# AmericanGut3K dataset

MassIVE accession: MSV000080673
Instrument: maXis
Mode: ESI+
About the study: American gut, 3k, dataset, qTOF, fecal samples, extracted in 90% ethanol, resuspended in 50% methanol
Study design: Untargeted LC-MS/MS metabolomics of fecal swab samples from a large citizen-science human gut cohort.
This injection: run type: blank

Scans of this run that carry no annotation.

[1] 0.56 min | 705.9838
m/z, Relative intensity
214.9692, 68
255.9754, 80
331.1799, 73
371.9792, 88
387.9661, 68
511.9532, 75
599.8422, 75
602.0333, 148
609.5554, 100
622.0284, 80
644.0104, 1000
645.0065, 198
685.9782, 78
705.9783, 326

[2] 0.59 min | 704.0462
m/z, Relative intensity
82.9476, 59
295.9146, 44
326.3655, 38
366.0066, 43
435.3840, 52
455.9854, 41
523.9227, 40
602.0261, 67
616.9245, 46
623.0497, 55
643.7261, 38
644.0053, 1000
645.0090, 129
646.0072, 43

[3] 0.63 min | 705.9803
m/z, Relative intensity
173.0757, 84
265.9514, 66
285.9207, 69
333.0379, 86
475.9510, 59
485.9265, 69
517.2119, 64
539.9683, 74
602.0246, 130
603.0197, 102
622.0359, 59
644.0098, 1000
645.0106, 109
705.9854, 456

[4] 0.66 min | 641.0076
m/z, Relative intensity
216.9954, 213
234.9173, 221
274.8571, 191
274.9352, 257
387.9576, 235
401.1468, 184
413.7909, 243
447.4471, 228
527.9767, 191
531.0466, 206
565.8111, 206
579.9517, 206
601.9260, 309
641.0039, 1000

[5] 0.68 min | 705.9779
m/z, Relative intensity
83.0186, 101
229.9216, 79
250.0273, 68
294.9373, 82
385.7744, 70
397.9855, 76
425.9552, 96
520.0026, 96
644.0173, 1000
645.0157, 389
657.3788, 79
667.7432, 70
686.9882, 73
705.9742, 420

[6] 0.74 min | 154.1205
m/z, Relative intensity
91.0513, 45
97.0657, 65
121.0472, 113
131.9515, 130
144.0478, 102
150.0083, 62
154.1225, 1000

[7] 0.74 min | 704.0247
m/z, Relative intensity
181.1137, 68
244.0740, 73
266.9163, 68
307.7786, 83
363.1883, 78
410.8364, 75
435.9792, 88
469.9332, 73
600.9053, 68
602.0272, 352
622.0217, 95
644.0078, 1000
645.0052, 176
646.0210, 111

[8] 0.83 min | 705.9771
m/z, Relative intensity
132.9866, 95
202.9586, 95
309.9596, 95
327.8968, 95
410.9882, 102
602.0211, 271
622.0201, 114
643.6489, 98
644.0108, 1000
644.9748, 132
645.0231, 117
646.0082, 151
685.9907, 141
705.9789, 382

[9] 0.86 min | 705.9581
m/z, Relative intensity
84.9607, 56
246.9278, 58
288.9273, 52
340.9638, 72
349.1047, 70
464.7021, 64
474.9422, 58
582.0124, 62
600.9843, 70
602.0076, 60
602.0446, 98
643.9195, 62
644.0118, 1000
645.0198, 198

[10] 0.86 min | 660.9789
m/z, Relative intensity
158.0786, 941
175.0325, 706
264.9509, 706
271.0182, 1000
396.9718, 676
428.9685, 676
466.7604, 853
472.9394, 647
519.9849, 912
521.8705, 676
585.1534, 647
598.9333, 941
627.0718, 794
635.1125, 735

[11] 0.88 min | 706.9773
m/z, Relative intensity
206.9738, 93
333.0457, 89
362.9924, 120
455.9846, 89
469.8871, 130
587.9969, 93
591.1068, 133
602.0154, 130
622.0342, 89
644.0154, 1000
644.9653, 105
645.0198, 117
646.7380, 93
685.9966, 117

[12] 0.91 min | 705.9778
m/z, Relative intensity
84.0810, 87
86.0992, 143
154.8870, 81
346.0352, 87
351.9597, 81
478.0233, 98
478.9829, 112
530.4118, 84
578.9381, 79
602.0240, 205
622.0462, 84
644.0049, 1000
645.0275, 261
646.0062, 118

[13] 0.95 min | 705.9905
m/z, Relative intensity
84.9594, 84
199.0344, 44
245.9357, 47
415.0127, 47
557.6740, 56
566.8536, 47
602.0236, 121
603.0225, 54
644.0132, 1000
644.4487, 51
645.0194, 132
659.3933, 70
677.9803, 46
705.9819, 379

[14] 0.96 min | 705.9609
m/z, Relative intensity
82.9423, 112
85.0816, 106
86.0974, 106
196.9960, 115
246.9270, 112
391.9750, 96
455.9828, 84
568.7928, 115
582.0396, 90
583.0115, 84
602.0195, 183
644.0107, 1000
645.0207, 289
657.3602, 109

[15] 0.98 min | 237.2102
m/z, Relative intensity
87.0406, 188
90.9753, 221
107.0712, 273
127.0987, 201
133.1026, 714
147.1178, 175
183.9101, 175
189.0421, 195
198.9869, 149
218.1913, 143
219.0566, 143
219.1777, 227
221.1115, 149
237.2063, 1000

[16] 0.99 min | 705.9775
m/z, Relative intensity
84.0800, 59
224.9386, 59
311.0064, 102
331.0240, 66
372.8986, 68
375.9203, 75
422.0067, 61
457.9718, 61
519.0201, 63
602.0320, 219
644.0087, 1000
645.0186, 86
646.0143, 81
705.9835, 394

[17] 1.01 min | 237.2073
m/z, Relative intensity
110.1037, 211
133.1016, 862
147.1142, 486
150.1286, 303
151.9204, 174
159.1130, 184
163.0766, 193
165.0670, 349
176.0464, 248
176.0977, 248
179.1156, 303
193.1578, 211
195.9082, 202
237.2060, 1000

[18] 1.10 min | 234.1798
m/z, Relative intensity
84.9587, 1000
100.9930, 750
150.1314, 750
175.1105, 562
202.0288, 907
206.1871, 938
207.0531, 844
210.9481, 782
213.0056, 531
232.1156, 844

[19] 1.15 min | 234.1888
m/z, Relative intensity
133.1023, 526
136.0065, 1000
150.0924, 710
156.1390, 579
171.1396, 710
177.0851, 579
189.1346, 842
205.0402, 500
217.1172, 579

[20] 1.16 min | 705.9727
m/z, Relative intensity
294.9371, 60
311.9434, 46
361.9416, 60
373.9605, 55
396.7027, 57
525.8051, 59
577.9807, 49
602.0095, 75
622.0110, 69
644.0100, 1000
645.0124, 111
657.9772, 49
662.0312, 51
705.9805, 354

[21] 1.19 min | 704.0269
m/z, Relative intensity
80.9475, 87
84.0781, 51
310.0097, 50
453.9957, 62
477.0411, 55
519.0062, 51
543.9573, 50
602.0245, 115
603.1456, 67
617.9776, 55
643.6917, 60
644.0121, 1000
645.0098, 65
646.0205, 91

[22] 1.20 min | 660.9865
m/z, Relative intensity
83.0193, 684
148.9253, 605
361.1077, 816
387.0721, 632
389.1374, 553
403.8620, 500
454.3751, 842
508.8685, 526
540.6767, 526
590.7997, 1000
603.0221, 816
606.7422, 684
612.1740, 605
660.9870, 579

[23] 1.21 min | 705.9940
m/z, Relative intensity
226.9635, 41
455.9905, 38
562.0005, 37
570.7972, 44
571.9893, 57
590.8739, 47
597.9671, 44
602.0250, 86
603.0339, 54
622.0414, 97
644.0076, 1000
645.0223, 162
646.0062, 38
685.9747, 54

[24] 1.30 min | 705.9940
m/z, Relative intensity
84.9090, 106
101.0021, 89
267.9405, 74
330.9305, 86
362.4471, 114
461.1712, 89
582.0306, 106
602.0167, 203
621.9474, 74
642.5189, 111
644.0093, 1000
645.0198, 354
678.0687, 100
685.9647, 94

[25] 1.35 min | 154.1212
m/z, Relative intensity
95.0866, 128
100.0752, 66
103.0057, 118
107.0015, 76
107.0855, 76
113.9866, 122
130.0148, 132
130.9993, 79
131.0224, 148
134.9427, 79
137.0224, 76
142.0496, 118
144.0577, 53
154.1243, 1000

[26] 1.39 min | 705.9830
m/z, Relative intensity
88.0750, 65
163.0867, 71
272.9364, 54
308.9686, 62
310.9207, 62
313.9436, 56
398.9472, 60
540.0051, 78
622.0249, 123
643.9505, 71
644.0169, 1000
645.0116, 299
646.0204, 91
705.9750, 353

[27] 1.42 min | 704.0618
m/z, Relative intensity
167.0200, 83
336.9637, 102
348.9573, 96
403.9688, 96
519.0154, 130
535.7878, 83
539.2871, 89
601.9799, 89
602.0256, 161
603.0284, 108
644.0128, 1000
645.0129, 185
645.8383, 74
685.9987, 86

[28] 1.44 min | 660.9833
m/z, Relative intensity
175.0314, 600
232.1362, 1000
274.9362, 644
341.0218, 578
373.2023, 534
376.8514, 445
438.7653, 467
455.4172, 489
462.1314, 555
469.6664, 578
513.9214, 511
556.9268, 867
657.2151, 511
660.9777, 934

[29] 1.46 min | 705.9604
m/z, Relative intensity
84.9546, 81
88.1115, 148
272.9445, 109
292.0865, 123
336.8867, 95
383.9198, 70
528.5041, 98
538.0273, 98
603.0154, 75
622.0175, 115
623.0358, 92
644.0125, 1000
644.9974, 78
680.0172, 81

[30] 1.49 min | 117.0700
m/z, Relative intensity
74.9284, 238
97.0266, 357
115.0507, 345
117.0712, 1000
